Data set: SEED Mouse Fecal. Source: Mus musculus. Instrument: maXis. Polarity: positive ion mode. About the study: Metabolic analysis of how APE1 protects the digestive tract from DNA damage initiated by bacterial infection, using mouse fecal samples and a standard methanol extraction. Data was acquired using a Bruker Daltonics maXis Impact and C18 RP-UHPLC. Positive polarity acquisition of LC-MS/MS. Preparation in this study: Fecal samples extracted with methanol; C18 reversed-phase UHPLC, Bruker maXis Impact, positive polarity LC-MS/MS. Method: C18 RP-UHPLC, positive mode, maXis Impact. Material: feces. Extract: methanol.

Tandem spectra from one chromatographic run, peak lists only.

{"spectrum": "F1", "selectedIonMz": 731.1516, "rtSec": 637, "mz_values": [731.1512, 728.7305, 728.9774, 728.4799, 729.2315, 728.2310, 727.9872, 729.4786, 729.5889, 123.0403, 181.0812, 329.1536, 729.3735, 226.9472, 728.6039, 727.6042, 195.0966, 237.1033, 717.4800, 255.1152, 717.9714, 137.0557, 158.9608, 729.0786, 727.4724, 667.7790, 197.0732, 251.1217, 271.1144, 179.0658, 193.0813, 295.1488, 715.2064, 715.7003, 718.2208, 293.1316], "intensity_values": [999, 122, 93, 80, 49, 47, 43, 33, 29, 29, 23, 21, 18, 17, 16, 16, 16, 15, 15, 14, 12, 12, 12, 12, 11, 11, 10, 10, 10, 10, 10, 9, 9, 9, 9, 8]}

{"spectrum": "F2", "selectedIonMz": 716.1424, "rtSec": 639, "mz_values": [716.1414, 667.7792, 123.0396, 667.4454, 668.1120, 713.5929, 197.0768, 329.1512, 137.0542, 668.4435, 193.0818, 255.1155, 714.5936, 211.0912, 251.1230, 179.0655, 181.0806, 237.1034, 345.1466, 695.9637, 695.7160, 369.1850, 714.4583, 668.7893, 267.1142, 681.9430, 696.2056, 269.1312, 387.1931, 221.1088, 713.3506], "intensity_values": [999, 69, 45, 42, 28, 23, 23, 22, 21, 20, 19, 18, 17, 16, 16, 14, 13, 13, 12, 12, 12, 12, 12, 11, 11, 11, 11, 11, 11, 11, 11]}

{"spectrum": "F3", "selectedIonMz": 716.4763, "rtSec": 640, "mz_values": [716.4767, 123.0400, 667.7769, 668.1141, 209.0763, 255.1172, 181.0820, 713.5988, 137.0556, 329.1529, 191.0657, 667.4459, 714.6015, 714.9570, 385.1764, 668.4450, 223.0884, 226.9481, 197.0756, 195.0967, 221.1127, 682.1931, 183.0601, 713.4479, 193.0800, 237.1070, 295.1493, 235.1267, 387.2001, 713.4009, 682.4366, 313.1594], "intensity_values": [999, 29, 23, 21, 18, 17, 17, 17, 15, 13, 13, 13, 11, 11, 11, 11, 11, 10, 10, 10, 10, 10, 10, 10, 10, 9, 9, 8, 8, 8, 8, 8]}

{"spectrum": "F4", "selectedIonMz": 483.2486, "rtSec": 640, "mz_values": [481.2542, 123.0406, 181.0813, 209.0744, 237.1045, 223.0906, 193.0809, 251.1236, 483.2543, 255.1166, 295.1475, 195.0938, 179.0656, 235.1271, 164.0784, 137.0552, 293.1341, 183.0575, 351.1725, 267.1152, 353.1883, 165.0843, 263.1218, 163.0692, 277.1382, 251.0851, 253.1375, 177.0878, 309.1632, 221.1102, 238.1109, 279.1534, 253.0978, 283.1087, 121.0594, 207.1305], "intensity_values": [999, 946, 556, 541, 469, 422, 310, 300, 291, 271, 264, 245, 233, 232, 223, 220, 209, 197, 183, 177, 172, 170, 155, 150, 150, 149, 148, 145, 141, 139, 138, 137, 136, 121, 117, 111]}

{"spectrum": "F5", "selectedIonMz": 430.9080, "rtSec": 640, "mz_values": [158.9616, 90.9758, 197.0766, 226.9471, 123.0400, 209.0782, 429.3076, 255.1173, 181.0794, 207.0946, 221.1104, 297.1265, 223.0949, 195.0957, 132.9867, 429.2363, 277.1387, 165.0477, 183.0581, 205.0785, 121.0619, 224.0967, 295.1487, 184.0601, 271.1115, 194.0831, 429.1578, 428.2192, 235.1284, 237.1463, 261.0798, 305.1364, 238.1115, 345.2720, 193.0756], "intensity_values": [999, 590, 230, 230, 219, 211, 176, 138, 98, 88, 81, 80, 72, 66, 66, 64, 63, 59, 59, 58, 56, 55, 55, 54, 54, 53, 53, 52, 49, 47, 44, 44, 43, 40, 39]}

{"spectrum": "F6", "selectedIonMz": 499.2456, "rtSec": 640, "mz_values": [123.0398, 158.9615, 181.0800, 255.1171, 226.9499, 237.1072, 251.1210, 195.0960, 90.9759, 137.0544, 197.0760, 209.0738, 193.0818, 179.1030, 497.2670, 179.0640, 497.3255, 235.1285, 295.1472, 223.0898, 253.1030, 177.0862, 496.3202, 165.0502, 237.1415, 293.1288, 367.1689, 121.0599, 138.0593, 309.1644, 267.1180, 207.0954, 369.1833, 309.1291, 311.1481, 153.0494], "intensity_values": [999, 861, 637, 497, 432, 390, 378, 372, 363, 339, 323, 323, 315, 293, 260, 257, 223, 221, 220, 213, 201, 189, 179, 164, 161, 159, 157, 148, 144, 139, 136, 133, 133, 127, 127, 123]}

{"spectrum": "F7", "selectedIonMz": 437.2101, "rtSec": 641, "mz_values": [193.0816, 123.0396, 435.2245, 209.0762, 223.0897, 191.0666, 235.1261, 251.1233, 307.1446, 221.1156, 181.0790, 237.1079, 163.0694, 137.0545, 435.1895, 435.2995, 121.0614, 267.1158, 165.0478, 277.1377, 179.0659, 179.1035, 251.0852, 177.0844, 255.1156, 197.0750, 195.0959, 184.8922, 265.1406, 253.1036, 293.1321, 279.1497, 377.2277, 309.1663, 165.0831, 377.2578], "intensity_values": [999, 700, 678, 591, 575, 505, 459, 427, 408, 406, 382, 380, 373, 366, 352, 342, 325, 325, 304, 304, 293, 292, 267, 266, 262, 248, 233, 222, 218, 214, 213, 210, 207, 196, 177, 176]}

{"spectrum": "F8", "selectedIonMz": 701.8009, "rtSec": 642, "mz_values": [701.8013, 226.9472, 698.6368, 699.5736, 123.0406, 699.4651, 158.9633, 137.0551, 181.0804, 699.9662, 197.0750, 329.1519, 193.0808, 385.1772, 255.1159, 237.1076, 341.1537, 682.1846, 267.1179, 253.1017, 698.4601, 681.9406, 699.3418, 698.9739, 211.0908, 251.1248, 369.1828, 179.0658, 397.1765, 311.1389, 641.5688, 209.0786, 195.0975], "intensity_values": [999, 62, 45, 45, 36, 35, 34, 32, 32, 29, 28, 27, 26, 26, 23, 22, 21, 21, 20, 20, 17, 16, 15, 15, 14, 14, 14, 14, 13, 13, 13, 13, 12]}

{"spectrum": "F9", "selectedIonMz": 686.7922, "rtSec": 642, "mz_values": [686.7916, 684.7061, 684.4535, 123.0406, 667.4424, 137.0547, 671.1863, 684.9491, 667.7767, 195.0971, 197.0758, 255.1168, 685.2083, 671.4315, 313.1575, 668.1135, 329.1494, 181.0789, 209.0747, 237.1052, 295.1465, 271.1115, 670.9355, 311.1435, 325.1577, 683.6227, 193.0798, 211.0907, 179.0647, 221.1119, 223.0902, 381.1842, 235.1270, 323.1399, 668.4413], "intensity_values": [999, 49, 42, 40, 40, 39, 35, 34, 33, 28, 28, 25, 24, 22, 21, 20, 20, 18, 18, 18, 18, 18, 17, 17, 17, 16, 15, 14, 13, 13, 13, 12, 12, 11, 11]}

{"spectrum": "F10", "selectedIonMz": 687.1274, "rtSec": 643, "mz_values": [687.1268, 685.4337, 684.9523, 685.5651, 684.7054, 667.4470, 329.1523, 684.4544, 667.7833, 685.2075, 671.1800, 123.0403, 181.0823, 237.1053, 685.3556, 255.1167, 671.4371, 137.0542, 226.9478, 385.1801, 193.0806, 668.1076, 684.6255, 179.0663, 211.0905, 253.1363, 197.0762, 313.1587, 671.6764, 309.1601, 223.0888, 381.1784], "intensity_values": [999, 39, 32, 30, 27, 26, 22, 21, 20, 19, 18, 17, 16, 14, 12, 11, 11, 9, 9, 9, 9, 9, 9, 8, 8, 8, 7, 7, 7, 7, 6, 6]}

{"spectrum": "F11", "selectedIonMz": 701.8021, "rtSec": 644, "mz_values": [701.8019, 226.9474, 123.0402, 698.6424, 699.6114, 699.5763, 699.4654, 195.0954, 329.1543, 197.0779, 181.0819, 699.9644, 158.9623, 341.1499, 207.0955, 237.1066, 209.0754, 137.0546, 681.9372, 698.4736, 385.1784, 698.9772, 253.1015, 362.9174, 193.0795, 211.0916, 682.1838, 183.0606, 343.1699, 311.1395, 271.1089, 699.3192, 255.1146, 381.1850, 235.1277], "intensity_values": [999, 72, 40, 38, 35, 27, 23, 23, 22, 21, 20, 19, 19, 18, 18, 18, 17, 17, 17, 16, 16, 16, 16, 15, 15, 15, 14, 13, 13, 13, 12, 12, 12, 12, 11]}

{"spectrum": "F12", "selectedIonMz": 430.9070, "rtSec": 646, "mz_values": [158.9620, 90.9759, 429.3097, 226.9474, 197.0756, 209.0770, 123.0401, 375.2449, 137.0579, 255.1171, 181.0823, 429.2145, 179.0993, 161.0172, 211.0902, 271.1071, 124.0422, 223.0925, 375.3211, 179.0655, 193.0803, 195.0961, 373.1858, 165.0493, 155.0655, 191.0663, 183.0592, 295.1513, 293.1634, 297.1272, 377.2615, 223.1247, 428.2235, 184.8907, 159.9640], "intensity_values": [999, 738, 406, 379, 223, 202, 160, 160, 113, 113, 110, 100, 100, 99, 95, 92, 91, 89, 82, 79, 74, 73, 71, 71, 70, 69, 66, 61, 60, 60, 60, 58, 58, 56, 55]}

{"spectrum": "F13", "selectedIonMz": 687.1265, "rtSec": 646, "mz_values": [687.1255, 685.4336, 684.7038, 684.9509, 684.4516, 123.0399, 329.1529, 685.2053, 685.5666, 137.0546, 181.0814, 255.1171, 685.3584], "intensity_values": [999, 18, 15, 13, 11, 9, 8, 8, 7, 6, 6, 5, 5]}

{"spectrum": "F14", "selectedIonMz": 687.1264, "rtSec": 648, "mz_values": [687.1262, 684.7043, 685.4313, 684.9559, 685.2027, 684.4512, 123.0403, 685.5707, 329.1528], "intensity_values": [999, 18, 16, 15, 11, 9, 8, 7, 6]}

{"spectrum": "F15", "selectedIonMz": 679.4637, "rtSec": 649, "mz_values": [200.9489, 677.4452, 438.2822, 438.7827, 123.0400, 467.3056, 447.2865, 380.2371, 409.2602, 496.3239, 389.2447, 676.7752, 467.8039, 197.0760, 525.3465, 554.8599, 409.7617, 677.1047, 137.0563, 554.3643, 175.1319, 525.8422, 505.3245, 293.1329, 660.1751, 226.9489, 237.1095, 211.0909, 410.2701, 329.1483, 342.2102, 255.1151, 331.2051, 313.1904, 496.8249, 345.1528], "intensity_values": [999, 841, 837, 828, 823, 773, 723, 722, 605, 567, 557, 553, 531, 519, 434, 426, 421, 383, 378, 369, 364, 355, 350, 339, 325, 315, 312, 311, 300, 297, 294, 286, 279, 274, 259, 250]}

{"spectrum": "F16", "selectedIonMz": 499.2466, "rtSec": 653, "mz_values": [181.0813, 158.9622, 123.0407, 90.9761, 226.9486, 197.0746, 255.1179, 209.0773, 137.0569, 195.0970, 237.1089, 179.0650, 193.0808, 223.0918, 177.0870, 235.1270, 179.1015, 309.1682, 251.1231, 497.2634, 121.0615, 496.3250, 183.0612, 369.1815, 295.1448, 207.0966, 239.1246, 163.0709, 138.0609, 499.2432, 267.1150, 497.3204, 277.1375, 253.1038, 211.0927, 307.1518], "intensity_values": [999, 842, 827, 472, 452, 417, 407, 364, 346, 345, 333, 332, 329, 276, 245, 245, 231, 231, 226, 225, 210, 205, 199, 197, 196, 194, 193, 183, 172, 172, 170, 170, 164, 162, 160, 152]}

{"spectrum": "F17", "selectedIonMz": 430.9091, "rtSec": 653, "mz_values": [158.9622, 90.9755, 226.9466, 123.0401, 197.0762, 209.0754, 181.0801, 429.3151, 237.1082, 375.2437, 179.0639, 428.2262, 123.0781, 183.0612, 295.1107, 267.1192, 223.0896, 255.1137, 249.1093, 182.0833, 205.0815, 251.0857, 281.1362, 375.2878, 211.0893, 137.0560, 213.1083, 225.0686, 239.1193, 95.0464, 365.1837, 297.1282, 299.1046, 235.1286, 165.0527, 331.2123], "intensity_values": [999, 791, 380, 370, 293, 262, 178, 174, 145, 132, 128, 122, 121, 111, 109, 100, 91, 86, 83, 80, 76, 74, 71, 71, 70, 70, 68, 68, 68, 66, 65, 63, 62, 61, 60, 53]}

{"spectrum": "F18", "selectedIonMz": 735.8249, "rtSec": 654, "mz_values": [735.8249, 687.1298, 123.0384, 226.9478, 732.2355, 732.7410, 137.0551, 686.7910, 687.4633, 237.1058, 717.4805, 158.9603, 717.9691, 717.2289, 197.0754, 181.0820, 223.0893, 271.1140, 732.4810, 343.1672, 718.7211, 193.0797, 687.8013, 195.0957, 251.1245, 415.1810, 253.1019, 293.1333, 718.4696, 255.1131, 733.4995, 209.0771, 387.1899, 251.0859, 718.9598, 733.3622], "intensity_values": [999, 30, 27, 24, 24, 23, 23, 19, 18, 17, 17, 17, 16, 15, 14, 14, 13, 13, 12, 12, 12, 11, 11, 11, 11, 10, 10, 10, 10, 10, 10, 9, 9, 9, 9, 9]}

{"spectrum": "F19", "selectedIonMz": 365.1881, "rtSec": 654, "mz_values": [90.9753, 158.9616, 365.1870, 193.0814, 123.0406, 226.9467, 223.0917, 209.0764, 237.1064, 307.1461, 363.1754, 177.0841, 363.2113, 191.0647, 363.2459, 179.0668, 221.1113, 195.0953, 309.1604, 251.1210, 309.1325, 138.0625, 307.2209, 275.1573, 303.1501, 293.1316, 307.1148, 205.0803, 279.1138, 235.0907, 277.1366, 184.8867, 263.1606, 183.0640, 235.1277, 295.1480], "intensity_values": [999, 421, 309, 278, 237, 227, 187, 161, 161, 159, 158, 148, 141, 132, 125, 124, 118, 114, 113, 95, 94, 86, 82, 81, 81, 80, 78, 75, 72, 71, 71, 70, 70, 67, 66, 66]}

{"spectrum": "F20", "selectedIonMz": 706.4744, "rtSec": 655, "mz_values": [706.4739, 687.1268, 686.7930, 226.9492, 329.1526, 255.1162, 687.4566, 123.0401, 137.0558, 181.0799, 179.0659, 195.0970, 237.1080, 687.7978, 399.1945, 197.0752, 295.1459, 200.9489, 403.1900, 685.9423, 158.9643, 193.0789, 253.1033, 211.0908, 686.4519, 674.6927, 223.0908, 421.2163, 703.3480], "intensity_values": [999, 71, 53, 25, 24, 22, 22, 21, 19, 19, 18, 16, 15, 15, 14, 13, 12, 12, 11, 11, 11, 10, 10, 10, 10, 9, 9, 8, 8]}

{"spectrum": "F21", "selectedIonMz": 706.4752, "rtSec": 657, "mz_values": [706.4755, 686.7900, 226.9486, 687.1345, 123.0405, 181.0800, 687.4633, 193.0814, 329.1524, 137.0570, 158.9624, 197.0755, 311.1438, 255.1167, 200.9501, 385.1762, 211.0945, 271.1139, 237.1071, 387.2001, 703.4549, 195.0979, 341.1605, 685.9506, 209.0780, 223.0929, 179.0639, 325.1602, 403.1934], "intensity_values": [999, 25, 23, 21, 20, 13, 12, 11, 11, 10, 9, 9, 9, 9, 9, 8, 8, 7, 7, 7, 6, 6, 6, 6, 6, 6, 5, 5, 5]}

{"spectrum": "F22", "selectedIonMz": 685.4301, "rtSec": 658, "mz_values": [685.4297, 123.0400, 209.0760, 329.1532, 197.0765, 181.0804, 683.6159, 255.1188, 369.1818, 137.0565, 237.1087, 341.1539, 683.5494, 267.1189, 683.3540, 193.0813, 295.1460, 195.0972, 381.1803], "intensity_values": [999, 18, 12, 12, 10, 10, 8, 8, 8, 8, 8, 6, 6, 6, 6, 6, 6, 5, 5]}

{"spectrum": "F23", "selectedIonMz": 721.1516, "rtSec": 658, "mz_values": [685.4299, 721.1507, 717.7266, 686.4345, 717.4824, 717.9753], "intensity_values": [999, 738, 37, 36, 35, 35]}

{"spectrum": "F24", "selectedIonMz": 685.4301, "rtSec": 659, "mz_values": [685.4298, 123.0403, 683.5887], "intensity_values": [999, 7, 7]}

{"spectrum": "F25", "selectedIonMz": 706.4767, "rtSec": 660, "mz_values": [706.4761, 226.9486, 123.0408], "intensity_values": [999, 9, 5]}

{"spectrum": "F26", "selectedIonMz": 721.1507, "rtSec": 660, "mz_values": [685.4296, 721.1515, 123.0402, 717.4719, 686.4388], "intensity_values": [999, 754, 39, 35, 33]}

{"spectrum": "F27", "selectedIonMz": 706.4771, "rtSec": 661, "mz_values": [706.4769, 123.0402, 226.9491, 181.0828], "intensity_values": [999, 8, 7, 5]}

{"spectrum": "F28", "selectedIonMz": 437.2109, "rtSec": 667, "mz_values": [123.0415, 193.0824, 435.2270, 181.0808, 209.0770, 237.1070, 195.0980, 223.0917, 137.0562, 435.3025, 277.1425, 163.0709, 435.2689, 251.1226, 251.0852, 235.1299, 221.1109, 177.0860, 265.1045, 307.1456, 249.1093, 263.1581, 179.0682, 207.0959, 267.1207, 197.0753, 164.0793, 165.0490, 235.0920, 377.2518, 293.1335, 377.1833, 191.0651, 434.2872, 351.1692, 295.1501], "intensity_values": [999, 837, 711, 589, 589, 560, 454, 419, 412, 412, 388, 379, 365, 354, 332, 322, 295, 290, 288, 288, 287, 268, 261, 255, 248, 233, 220, 220, 214, 211, 210, 209, 200, 200, 199, 195]}

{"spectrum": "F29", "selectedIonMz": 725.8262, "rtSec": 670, "mz_values": [725.8248, 685.4325, 686.4352, 706.4767, 706.1416, 123.0408, 722.4724, 706.8122, 329.1536, 209.0745, 707.1478, 221.1127, 237.1061, 137.0572, 253.1006, 251.1228, 710.4755, 722.7253, 311.1478, 722.2260, 711.2204, 193.0818, 723.9892, 197.0758, 179.0667, 425.2101, 723.4705, 325.1591, 710.2237, 723.3775, 271.1118, 687.4420, 235.1276], "intensity_values": [999, 118, 56, 49, 39, 34, 24, 19, 19, 14, 14, 13, 13, 13, 13, 13, 12, 12, 12, 12, 11, 11, 11, 10, 10, 10, 10, 10, 10, 9, 9, 9, 9]}

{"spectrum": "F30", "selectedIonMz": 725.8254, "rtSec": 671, "mz_values": [725.8258, 685.4308, 686.4366, 706.1465, 706.4758, 253.1036, 181.0824, 197.0785, 255.1171, 329.1525, 722.4765, 226.9498, 237.1100, 251.1251, 711.2156, 123.0428, 311.1458, 724.2416, 193.0806, 722.7213, 179.0669, 137.0571, 710.4815, 723.9858, 722.2287, 722.9686, 291.1552, 705.9732, 687.4439, 706.8199, 385.1823, 267.1185, 369.1875, 295.1479, 183.0620], "intensity_values": [999, 84, 37, 22, 18, 15, 13, 13, 12, 11, 11, 10, 10, 10, 9, 9, 9, 8, 8, 7, 7, 7, 7, 7, 7, 7, 7, 7, 7, 6, 6, 6, 6, 6, 6]}

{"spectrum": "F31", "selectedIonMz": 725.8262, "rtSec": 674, "mz_values": [725.8262, 685.4323, 686.4375, 123.0409, 255.1166, 724.2394, 329.1562, 197.0771], "intensity_values": [999, 38, 13, 8, 6, 6, 6, 5]}

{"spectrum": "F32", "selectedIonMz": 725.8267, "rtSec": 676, "mz_values": [725.8267, 685.4330, 123.0407, 686.4362, 237.1072, 255.1211], "intensity_values": [999, 28, 11, 10, 6, 6]}

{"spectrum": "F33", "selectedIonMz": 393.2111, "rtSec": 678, "mz_values": [393.2071, 391.2436, 209.0785, 391.1925, 193.0825, 237.1061, 333.2020, 123.0410, 223.0951, 235.1293, 333.1635, 335.1807, 277.1396, 137.0564, 251.0874, 205.0786, 195.0975, 221.1159, 336.1835, 279.1545, 390.2495, 181.0833, 90.9768, 132.9853, 249.1024, 293.1324, 373.2338, 251.1228, 319.1814, 161.0932, 279.1188, 163.0687, 179.0671, 333.1307, 239.0882, 179.1058], "intensity_values": [999, 130, 108, 96, 71, 68, 65, 62, 62, 59, 55, 54, 54, 52, 52, 52, 47, 42, 39, 38, 35, 34, 34, 34, 34, 32, 32, 31, 31, 31, 31, 30, 30, 29, 28, 28]}

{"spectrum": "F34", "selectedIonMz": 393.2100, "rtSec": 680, "mz_values": [393.2082, 391.2428, 193.0836, 123.0409, 223.0923, 209.0757, 333.1650, 391.2052, 323.1438, 207.0953, 391.1789, 335.1783, 263.1607, 181.0821, 165.0500, 179.0658, 195.0963, 277.1765, 179.0984, 221.1124, 237.1048, 277.1369, 319.1882, 191.0686, 335.1424, 390.2624, 205.0837, 391.3134, 205.1139, 279.1624, 191.0317, 223.1293, 275.1607, 158.9651, 235.1322, 259.1290], "intensity_values": [999, 201, 151, 141, 137, 133, 110, 110, 82, 78, 75, 74, 70, 67, 65, 64, 60, 60, 58, 56, 56, 56, 55, 50, 48, 47, 44, 44, 43, 42, 40, 39, 37, 37, 37, 37]}

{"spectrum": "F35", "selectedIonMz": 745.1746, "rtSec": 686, "mz_values": [745.1751, 742.9982, 742.7519, 725.4872, 743.5001, 743.2462, 725.8256, 123.0409, 329.1544, 255.1193, 742.4949, 726.1630, 195.0975, 743.3484, 237.1070, 441.2132, 137.0563, 197.0779, 743.6675, 221.1144, 193.0818, 741.6437, 743.6328, 387.1961, 385.1884, 253.1407, 200.9530, 226.9502, 313.1636, 181.0814, 403.1944, 209.0769, 267.1178, 325.1584, 443.2227, 383.2021], "intensity_values": [999, 38, 36, 33, 30, 25, 24, 23, 23, 22, 20, 16, 16, 13, 13, 12, 12, 12, 12, 12, 12, 11, 11, 11, 10, 10, 10, 10, 10, 10, 10, 9, 9, 9, 9, 9]}

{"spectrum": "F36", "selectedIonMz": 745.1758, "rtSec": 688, "mz_values": [745.1753, 742.7591, 743.2551, 743.4985, 742.4979, 123.0408, 255.1210, 743.0008, 237.1096, 181.0817, 725.4942, 329.1591, 385.1827, 743.3927, 725.8305, 741.6713, 223.0938, 193.0833, 137.0570, 226.9504, 743.6149, 311.1455, 443.2350, 197.0775, 209.0766, 323.1481, 742.6701, 221.1123, 369.1879, 726.1663, 195.0982, 211.0942], "intensity_values": [999, 21, 20, 17, 16, 16, 14, 14, 13, 12, 11, 11, 11, 11, 10, 10, 9, 9, 9, 8, 7, 7, 7, 7, 7, 7, 7, 6, 6, 6, 6, 6]}

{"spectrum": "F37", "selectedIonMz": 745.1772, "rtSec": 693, "mz_values": [745.1767, 742.4975, 742.9993, 123.0413, 743.2556, 743.5052, 137.0575, 195.0999, 742.7522, 181.0824, 329.1544, 255.1220, 209.0779, 237.1089, 743.6035, 443.2233, 211.0945, 253.1047], "intensity_values": [999, 13, 13, 12, 10, 8, 8, 8, 7, 7, 7, 6, 6, 6, 5, 5, 5, 5]}

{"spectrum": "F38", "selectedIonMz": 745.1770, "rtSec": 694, "mz_values": [745.1771, 742.7565, 743.0016, 181.0833, 123.0420, 237.1098, 255.1219, 137.0575, 743.5137, 385.1840, 742.4895, 251.1249, 329.1579, 195.0993, 743.3970, 197.0783, 267.1212, 226.9511, 743.6004], "intensity_values": [999, 15, 11, 10, 10, 9, 8, 8, 7, 7, 7, 6, 6, 6, 6, 6, 5, 5, 5]}

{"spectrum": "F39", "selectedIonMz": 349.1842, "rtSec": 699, "mz_values": [349.1825, 293.1343, 347.2563, 347.1738, 347.2177, 123.0408, 235.1364, 291.1232, 181.0853, 235.0956, 179.1049, 221.1132, 293.1713, 223.0925, 237.1100, 275.1602, 291.1906, 233.1113, 291.2300, 193.0840, 179.0687, 289.1400, 121.0632, 279.1157, 123.0798, 263.1619, 153.0541, 137.0585], "intensity_values": [999, 78, 65, 53, 46, 43, 39, 36, 32, 31, 27, 25, 25, 23, 23, 22, 22, 22, 20, 20, 19, 15, 15, 15, 15, 13, 13, 13]}

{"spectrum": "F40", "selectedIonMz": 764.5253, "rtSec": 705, "mz_values": [764.5255, 123.0401, 255.1174, 387.1939, 385.1839, 237.1086, 295.1478, 226.9499, 403.1930, 311.1462, 197.0795, 744.8499, 193.0835, 329.1619, 762.5096, 745.1811, 181.0814, 137.0572, 323.1463, 253.1066, 415.1928, 177.0883, 251.1279, 761.7443, 399.1989, 369.1943, 327.1429, 746.5034, 237.1481, 279.1168], "intensity_values": [999, 21, 12, 12, 11, 11, 11, 10, 10, 10, 9, 9, 9, 9, 8, 8, 8, 7, 7, 7, 7, 7, 7, 7, 7, 6, 6, 6, 6, 6]}
